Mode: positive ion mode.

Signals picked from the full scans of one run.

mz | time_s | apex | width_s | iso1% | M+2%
714.856 | 216 | 9.3e3 | 2 | 74 | -
449.624 | 216 | 8.3e3 | 2 | 65 | -
613.341 | 216 | 7.0e3 | 2 | 61 | -
443.949 | 216 | 6.3e3 | 2 | 63 | -
451.273 | 216 | 4.5e3 | 3 | 76 | -
656.905 | 216 | 4.0e3 | 2 | 65 | -
518.335 | 216 | 3.7e3 | 2 | 46 | -
706.872 | 216 | 9.4e3 | 2 | 67 | -
236.168 | 216 | 4.5e3 | 4 | - | -
894.650 | 217 | 8.1e3 | 2 | 78 | -
894.399 | 217 | 4.7e3 | 2 | 174 | -
885.416 | 217 | 3.5e3 | 3 | - | -
904.385 | 217 | 3.2e3 | 2 | - | -
568.343 | 217 | 9.3e3 | 2 | 26 | -
562.358 | 217 | 7.0e3 | 5 | - | -
465.950 | 217 | 6.9e3 | 2 | 68 | -
720.724 | 217 | 4.7e3 | 3 | - | -
546.363 | 217 | 4.5e3 | 2 | 29 | -
758.410 | 217 | 4.4e3 | 3 | - | -
528.355 | 217 | 3.4e3 | 2 | 30 | -
687.432 | 217 | 3.4e4 | 2 | 62 | -
149.059 | 217 | 1.4e4 | 3 | - | -
464.298 | 217 | 1.2e4 | 2 | 69 | -
689.911 | 217 | 1.0e4 | 2 | 64 | -
702.440 | 217 | 9.5e3 | 4 | 37 | -
583.367 | 217 | 8.1e3 | 2 | 54 | -
458.624 | 217 | 7.0e3 | 3 | 65 | -
703.575 | 217 | 6.4e3 | 23 | - | -
217.104 | 217 | 6.3e3 | 2 | - | -
199.131 | 217 | 5.1e3 | 2 | - | -
295.049 | 217 | 4.6e3 | 3 | - | -
678.918 | 217 | 3.6e3 | 2 | 66 | -
217.101 | 218 | 5.7e3 | 3 | - | -
732.452 | 218 | 3.0e4 | 3 | 28 | -
646.576 | 218 | 1.5e4 | 3 | 43 | -
118.064 | 218 | 7.2e3 | 29 | - | -
861.426 | 218 | 5.1e3 | 3 | 142 | -
754.437 | 218 | 5.0e3 | 2 | 36 | -
646.325 | 218 | 1.2e4 | 2 | 107 | -
312.153 | 218 | 3.1e3 | 2 | - | -
709.446 | 219 | 3.5e4 | 2 | 64 | -
478.975 | 219 | 1.6e4 | 3 | 70 | -
711.920 | 219 | 1.0e4 | 2 | 57 | -
480.624 | 219 | 9.0e3 | 3 | 60 | -
473.300 | 219 | 7.7e3 | 3 | 72 | -
456.187 | 219 | 4.0e3 | 2 | 45 | -
467.622 | 219 | 3.4e3 | 2 | 66 | -
198.185 | 219 | 2.9e4 | 208 | 13 | -
605.379 | 219 | 7.8e3 | 3 | 54 | -
331.203 | 219 | 3.2e3 | 2 | - | -
731.458 | 219 | 3.2e4 | 2 | 67 | -
493.651 | 219 | 2.1e4 | 2 | 75 | -
733.935 | 219 | 9.7e3 | 2 | 93 | -
487.973 | 219 | 8.1e3 | 2 | 69 | -
489.627 | 219 | 3.1e3 | 2 | 72 | -
495.301 | 220 | 9.7e3 | 2 | 70 | -
612.314 | 220 | 5.0e3 | 2 | 28 | -
627.391 | 220 | 5.9e3 | 2 | 72 | -
156.041 | 220 | 4.7e3 | 134 | 18 | -
509.975 | 220 | 1.1e4 | 2 | 82 | -
496.969 | 220 | 4.1e3 | 2 | 64 | -
753.472 | 221 | 3.0e4 | 2 | 71 | -
508.327 | 221 | 2.3e4 | 2 | 76 | -
509.980 | 221 | 1.2e4 | 3 | 76 | -
755.948 | 221 | 9.6e3 | 2 | 77 | -
502.651 | 221 | 8.3e3 | 2 | 69 | -
371.264 | 221 | 4.4e3 | 23 | 45 | -
696.701 | 221 | 3.8e3 | 3 | 111 | -
584.373 | 221 | 3.3e3 | 3 | 61 | -
564.372 | 221 | 5.9e4 | 2 | 19 | 4
558.603 | 221 | 5.0e4 | 2 | 5 | -
580.592 | 221 | 2.6e4 | 2 | - | -
239.966 | 221 | 9.8e3 | 27 | - | -
558.791 | 221 | 7.0e3 | 2 | - | -
482.307 | 221 | 6.6e3 | 3 | - | -
500.322 | 221 | 6.9e3 | 3 | 22 | -
649.406 | 221 | 4.9e3 | 2 | 67 | -
523.001 | 222 | 2.9e4 | 2 | 10 | -
775.483 | 222 | 2.8e4 | 2 | 75 | -
523.671 | 222 | 1.0e4 | 2 | - | -
777.961 | 222 | 8.6e3 | 3 | 82 | -
511.650 | 222 | 4.8e3 | 2 | 68 | -
740.418 | 222 | 3.5e4 | 2 | 32 | -
524.655 | 222 | 1.4e4 | 2 | 71 | -
517.326 | 222 | 8.3e3 | 2 | 83 | -
718.436 | 222 | 1.1e4 | 3 | 35 | -
735.470 | 222 | 3.5e3 | 3 | - | -
526.322 | 223 | 4.6e3 | 2 | 77 | -
671.418 | 223 | 4.3e3 | 2 | 72 | -
538.679 | 223 | 3.9e3 | 3 | - | -
537.677 | 223 | 3.0e4 | 2 | 83 | -
797.497 | 223 | 2.6e4 | 2 | 75 | -
539.329 | 223 | 1.5e4 | 3 | 75 | -
532.000 | 223 | 8.9e3 | 2 | 69 | -
799.974 | 223 | 8.5e3 | 2 | 70 | -
628.402 | 223 | 3.3e3 | 2 | 60 | -
552.353 | 224 | 3.3e4 | 2 | 85 | -
819.510 | 224 | 2.5e4 | 2 | 78 | -
554.004 | 224 | 1.7e4 | 2 | 70 | -
591.317 | 224 | 1.5e4 | 2 | 35 | -
